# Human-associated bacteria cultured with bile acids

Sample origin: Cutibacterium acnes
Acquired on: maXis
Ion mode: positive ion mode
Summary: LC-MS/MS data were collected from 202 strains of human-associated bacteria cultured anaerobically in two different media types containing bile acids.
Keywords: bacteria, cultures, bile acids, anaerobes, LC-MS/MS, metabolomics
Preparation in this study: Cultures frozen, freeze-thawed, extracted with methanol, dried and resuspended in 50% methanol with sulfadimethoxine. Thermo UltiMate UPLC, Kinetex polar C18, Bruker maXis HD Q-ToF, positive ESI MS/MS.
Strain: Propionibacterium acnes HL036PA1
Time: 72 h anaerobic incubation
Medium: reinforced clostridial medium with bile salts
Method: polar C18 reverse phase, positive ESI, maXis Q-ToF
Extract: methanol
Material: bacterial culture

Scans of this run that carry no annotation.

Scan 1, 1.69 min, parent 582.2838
127.087 0.141; 129.102 0.162; 187.107 0.372;
191.064 0.145; 212.141 0.153; 244.129 0.529;
268.128 0.227; 293.113 0.177; 357.176 0.553;
454.227 1.000

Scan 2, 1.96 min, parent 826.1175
146.060 0.060; 188.071 0.457; 189.075 0.034;
205.097 0.141; 622.029 1.000; 623.032 0.145;
624.036 0.040

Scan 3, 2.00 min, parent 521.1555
102.056 0.191; 130.051 0.184; 146.028 1.000;
148.061 0.344; 217.064 0.539; 218.066 0.163;
241.083 0.229; 244.133 0.203; 259.092 0.247;
260.093 0.152

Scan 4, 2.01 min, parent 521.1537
100.021 0.135; 130.049 0.151; 146.027 1.000;
148.060 0.126; 188.071 0.118; 215.140 0.145;
217.065 0.483; 230.138 0.145; 241.081 0.155;
259.092 0.283

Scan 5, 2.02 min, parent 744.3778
237.120 0.233; 418.207 0.204; 430.207 0.304;
458.208 0.216; 476.212 0.227; 477.221 0.188;
660.330 0.420; 673.342 0.186; 690.354 1.000;
726.367 0.246

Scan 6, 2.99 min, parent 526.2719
155.082 0.472; 216.124 0.173; 229.156 1.000;
245.130 0.185; 313.154 0.222; 341.148 0.155;
371.158 0.190; 389.170 0.193; 399.203 0.283;
425.207 0.160

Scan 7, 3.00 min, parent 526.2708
155.083 0.169; 217.133 0.220; 229.155 1.000;
230.157 0.148; 245.128 0.246; 313.157 0.148;
341.149 0.194; 361.177 0.184; 371.160 0.175;
399.204 0.243

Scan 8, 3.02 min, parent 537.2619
150.089 0.396; 156.075 0.477; 183.150 0.654;
215.138 0.450; 216.123 0.627; 313.156 1.000;
315.167 0.446; 343.160 0.503; 371.161 0.530;
405.205 0.493

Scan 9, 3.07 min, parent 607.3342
86.096 0.094; 136.075 0.131; 183.148 0.135;
185.166 0.133; 213.087 0.091; 213.160 0.160;
230.113 1.000; 231.117 0.149; 337.223 0.233;
365.218 0.254

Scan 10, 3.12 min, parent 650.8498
133.061 0.096; 173.130 0.101; 201.123 0.216;
230.113 1.000; 244.130 0.125; 300.192 0.223;
337.223 0.152; 365.217 0.201; 594.328 0.168;
609.337 0.108

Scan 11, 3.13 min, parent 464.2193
120.083 0.133; 333.652 0.115; 336.147 0.068;
358.145 0.153; 392.821 0.062; 407.676 1.000;
408.179 0.675; 408.676 0.260; 455.198 0.065;
464.220 0.199

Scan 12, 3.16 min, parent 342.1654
86.097 0.308; 126.055 0.234; 136.075 1.000;
276.121 0.348; 310.148 0.925; 314.185 0.317;
319.152 0.656; 324.129 0.225; 326.105 0.322;
335.198 0.247

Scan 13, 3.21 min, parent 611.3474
86.095 0.097; 101.070 0.087; 120.083 0.104;
245.114 1.000; 246.115 0.191; 328.161 0.084;
342.178 0.132; 395.265 0.125; 512.742 0.130;
583.332 0.097

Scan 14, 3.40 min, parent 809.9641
86.095 0.097; 200.142 0.048; 213.160 0.047;
263.137 0.168; 344.183 0.048; 360.193 1.000;
361.193 0.270; 459.254 0.056; 632.995 0.049;
638.342 0.055

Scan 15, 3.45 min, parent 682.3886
120.082 0.130; 263.140 0.215; 308.190 0.104;
312.166 0.110; 340.164 0.197; 360.192 1.000;
398.240 0.106; 425.255 0.113; 626.298 0.113;
653.366 0.118

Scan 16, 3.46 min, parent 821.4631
86.098 0.276; 200.139 0.150; 245.114 0.196;
360.199 0.506; 395.269 0.150; 487.208 0.166;
583.304 0.203; 707.391 1.000; 707.886 0.207;
708.896 0.262

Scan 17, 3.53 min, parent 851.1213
173.131 0.456; 226.119 0.617; 245.114 1.000;
425.250 0.458; 653.363 0.254; 714.492 0.231;
783.755 0.311; 784.081 0.749; 784.403 0.246;
784.735 0.244

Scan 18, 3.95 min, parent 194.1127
104.957 0.074; 105.038 0.073; 107.049 0.667;
119.088 0.073; 123.089 0.068; 135.044 1.000;
136.048 0.088; 154.070 0.078; 165.975 0.101;
168.923 0.083

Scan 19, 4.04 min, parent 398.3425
115.961 0.102; 149.013 0.135; 170.961 0.090;
214.014 0.088; 219.935 0.094; 247.931 0.094;
257.934 0.112; 270.969 0.131; 314.926 0.115;
398.346 1.000

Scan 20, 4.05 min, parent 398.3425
84.963 0.130; 115.960 0.175; 129.100 0.104;
133.971 0.107; 155.912 0.123; 180.925 0.107;
267.054 0.126; 277.970 0.100; 304.091 0.128;
398.344 1.000

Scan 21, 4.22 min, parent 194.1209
77.037 0.061; 81.961 0.076; 107.049 0.660;
107.094 0.119; 111.077 0.076; 125.938 0.086;
135.044 1.000; 152.090 0.066; 163.151 0.118;
166.912 0.073

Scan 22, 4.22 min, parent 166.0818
79.055 0.047; 80.944 0.039; 81.052 0.046;
82.013 0.044; 84.961 1.000; 97.066 0.045;
103.054 0.123; 120.079 0.270; 124.089 0.041;
155.084 0.050

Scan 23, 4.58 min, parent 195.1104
84.961 0.070; 105.071 0.056; 107.047 0.242;
108.053 0.051; 133.065 0.061; 133.950 0.052;
135.044 1.000; 136.046 0.150; 169.136 0.056;
180.964 0.052

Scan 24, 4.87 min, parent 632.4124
355.264 1.000; 356.268 0.251; 357.268 0.052;
373.273 0.217; 374.277 0.042; 431.278 0.134;
447.241 0.131; 465.253 0.238; 466.255 0.057;
483.259 0.056

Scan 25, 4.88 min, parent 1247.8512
373.273 0.044; 431.277 1.000; 432.280 0.250;
433.283 0.042; 449.289 0.057; 839.564 0.551;
840.567 0.279; 841.571 0.087; 855.531 0.034

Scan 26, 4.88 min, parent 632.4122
337.250 0.038; 355.263 1.000; 356.267 0.275;
373.274 0.202; 374.277 0.072; 431.276 0.141;
447.242 0.191; 448.248 0.036; 465.253 0.270;
466.258 0.076

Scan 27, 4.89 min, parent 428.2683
199.148 0.035; 213.165 0.052; 245.154 0.069;
259.169 0.032; 337.253 0.037; 355.264 1.000;
356.267 0.302; 357.271 0.046; 373.274 0.044;
411.221 0.056

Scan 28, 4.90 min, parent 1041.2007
355.262 0.347; 373.274 0.507; 623.405 0.139;
632.413 1.000; 632.914 0.745; 633.417 0.418;
817.583 0.265; 818.585 0.154; 855.532 0.599;
856.535 0.381

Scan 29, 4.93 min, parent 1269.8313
453.257 0.164; 454.263 0.057; 856.535 0.055;
857.544 0.032; 861.546 1.000; 862.549 0.430;
863.554 0.196

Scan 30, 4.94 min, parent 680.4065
259.168 0.069; 337.250 0.061; 355.264 1.000;
356.266 0.444; 373.274 0.365; 374.284 0.091;
447.247 0.084; 448.239 0.075; 465.253 0.169;
632.412 0.069

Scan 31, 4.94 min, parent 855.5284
431.288 0.076; 447.242 0.279; 448.242 0.062;
453.263 0.146; 465.256 0.458; 466.256 0.060;
483.265 0.070; 642.373 0.054; 660.393 0.069;
855.526 1.000

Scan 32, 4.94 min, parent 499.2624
409.073 0.041; 435.254 0.071; 437.712 0.039;
445.223 0.062; 447.243 0.075; 453.261 1.000;
454.261 0.341; 455.267 0.105; 469.251 0.040;
471.266 0.083

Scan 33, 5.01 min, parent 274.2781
88.076 0.160; 111.108 0.095; 114.915 0.090;
179.107 0.097; 183.084 0.118; 193.974 0.090;
209.033 0.107; 241.144 0.090; 255.256 0.155;
274.277 1.000

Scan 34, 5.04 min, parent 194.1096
105.067 0.081; 107.051 0.364; 134.943 0.090;
135.043 1.000; 136.053 0.224; 160.947 0.065;
160.998 0.084; 171.053 0.100; 171.982 0.072;
180.946 0.067

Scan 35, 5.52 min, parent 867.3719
191.085 0.030; 453.078 0.036; 453.167 1.000;
454.171 0.293; 455.173 0.123; 735.881 0.031

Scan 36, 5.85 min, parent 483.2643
128.954 0.110; 192.935 0.084; 220.926 0.120;
236.133 0.096; 415.009 0.089; 418.465 0.089;
437.262 1.000; 438.265 0.474; 441.305 0.117;
465.001 0.096

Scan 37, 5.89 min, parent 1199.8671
415.282 1.000; 416.286 0.260; 417.289 0.038;
433.293 0.152; 434.297 0.041; 807.575 0.210;
808.579 0.102

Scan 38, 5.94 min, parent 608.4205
339.268 0.072; 357.278 1.000; 358.284 0.289;
359.288 0.042; 431.247 0.167; 449.259 0.254;
450.260 0.068; 467.269 0.150; 468.271 0.042;
608.420 0.043

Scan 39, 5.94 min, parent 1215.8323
431.253 0.042; 437.263 0.073; 823.539 1.000;
824.542 0.471; 825.544 0.156; 829.556 0.138

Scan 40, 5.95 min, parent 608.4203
195.138 0.034; 339.268 0.042; 357.279 1.000;
358.282 0.297; 359.292 0.038; 431.246 0.163;
449.257 0.253; 450.260 0.059; 467.270 0.134;
468.271 0.033

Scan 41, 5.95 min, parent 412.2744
135.118 0.050; 149.129 0.069; 163.148 0.061;
215.183 0.068; 247.172 0.063; 261.183 0.056;
275.202 0.106; 357.280 1.000; 358.282 0.258;
395.225 0.063

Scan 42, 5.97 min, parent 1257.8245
437.264 0.033; 473.239 1.000; 474.244 0.291;
475.239 0.308; 476.241 0.093; 829.554 0.049;
865.538 0.065; 866.535 0.035

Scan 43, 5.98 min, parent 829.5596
415.285 0.100; 416.286 0.043; 437.191 0.328;
437.264 1.000; 438.192 0.085; 438.266 0.293;
439.265 0.059; 757.523 0.069; 758.512 0.031;
829.553 0.086

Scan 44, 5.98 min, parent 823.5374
415.277 0.106; 431.252 0.308; 437.196 0.110;
437.265 0.235; 449.267 0.092; 467.260 0.049;
600.388 0.047; 627.885 0.132; 628.401 0.054;
823.537 1.000

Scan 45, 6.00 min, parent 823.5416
431.248 0.540; 437.264 0.188; 449.257 0.430;
450.253 0.294; 467.266 0.282; 468.273 0.106;
582.370 0.090; 627.892 0.151; 747.012 0.129;
823.543 1.000

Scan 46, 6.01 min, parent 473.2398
82.944 0.168; 413.236 0.326; 415.281 1.000;
416.285 0.161; 431.250 0.491; 432.247 0.207;
437.267 0.336; 439.262 0.180; 449.258 0.301;
467.263 0.210

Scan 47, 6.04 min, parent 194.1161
77.037 0.087; 105.074 0.066; 107.049 1.000;
124.091 0.083; 131.087 0.068; 133.067 0.085;
135.044 0.919; 136.050 0.128; 158.076 0.087;
173.030 0.064

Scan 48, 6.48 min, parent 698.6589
165.086 0.054; 200.957 0.148; 282.276 0.072;
320.258 0.061; 321.146 0.064; 360.321 1.000;
361.326 0.350; 365.144 0.072; 366.173 0.056;
563.237 0.054

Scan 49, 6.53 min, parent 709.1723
300.953 0.118; 301.057 0.099; 360.913 0.089;
371.143 0.107; 399.333 0.105; 433.060 0.087;
434.927 0.089; 639.313 0.095; 707.170 1.000;
709.169 0.479

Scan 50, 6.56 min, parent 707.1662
200.953 0.129; 226.944 0.084; 242.984 0.077;
257.100 0.073; 386.845 0.082; 390.899 0.096;
423.463 0.068; 438.269 0.094; 704.435 0.084;
707.165 1.000

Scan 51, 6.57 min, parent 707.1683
90.974 0.079; 114.091 0.053; 218.920 0.046;
226.951 0.071; 236.929 0.064; 259.155 0.047;
368.899 0.047; 439.254 0.060; 591.343 0.052;
707.168 1.000

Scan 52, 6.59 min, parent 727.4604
90.978 0.097; 320.866 0.248; 368.911 0.100;
397.030 0.095; 421.821 0.090; 426.301 0.076;
456.163 0.077; 635.241 0.079; 725.381 0.093;
727.466 1.000

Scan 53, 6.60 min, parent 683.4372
113.058 0.059; 184.889 0.056; 217.928 0.054;
299.063 0.065; 345.233 0.064; 345.947 0.063;
355.074 0.116; 355.937 0.058; 356.069 0.058;
683.440 1.000

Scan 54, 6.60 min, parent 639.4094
199.088 0.052; 200.952 0.090; 295.148 0.073;
298.981 0.072; 308.973 0.088; 346.866 0.065;
396.221 0.055; 437.210 0.055; 636.158 0.057;
639.405 1.000

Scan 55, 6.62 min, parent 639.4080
163.036 0.047; 184.890 0.051; 211.106 0.060;
226.953 0.047; 245.107 0.042; 296.864 0.053;
303.192 0.040; 391.209 0.045; 466.185 0.044;
639.401 1.000

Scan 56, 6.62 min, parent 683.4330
90.975 0.200; 132.985 0.099; 200.948 0.103;
226.953 0.124; 346.241 0.097; 367.813 0.120;
398.014 0.094; 410.873 0.103; 511.078 0.127;
683.439 1.000

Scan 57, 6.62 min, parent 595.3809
184.884 0.065; 200.952 0.066; 218.091 0.049;
252.876 0.123; 311.288 0.047; 375.260 0.048;
388.850 0.047; 409.100 0.055; 593.307 0.049;
595.381 1.000

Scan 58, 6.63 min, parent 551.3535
80.948 0.067; 83.087 0.070; 128.952 0.055;
134.937 0.073; 319.226 0.064; 328.059 0.052;
395.201 0.058; 425.221 0.057; 548.500 0.052;
551.356 1.000

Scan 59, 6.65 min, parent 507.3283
111.081 0.099; 121.029 0.101; 193.087 0.132;
228.230 0.094; 251.956 0.092; 265.061 0.127;
411.288 0.092; 413.272 0.099; 505.274 0.094;
507.327 1.000

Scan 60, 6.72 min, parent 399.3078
90.978 0.057; 93.073 0.072; 184.888 0.109;
241.235 0.057; 256.881 0.065; 281.006 0.064;
287.127 0.053; 311.277 0.057; 375.315 0.068;
399.310 1.000
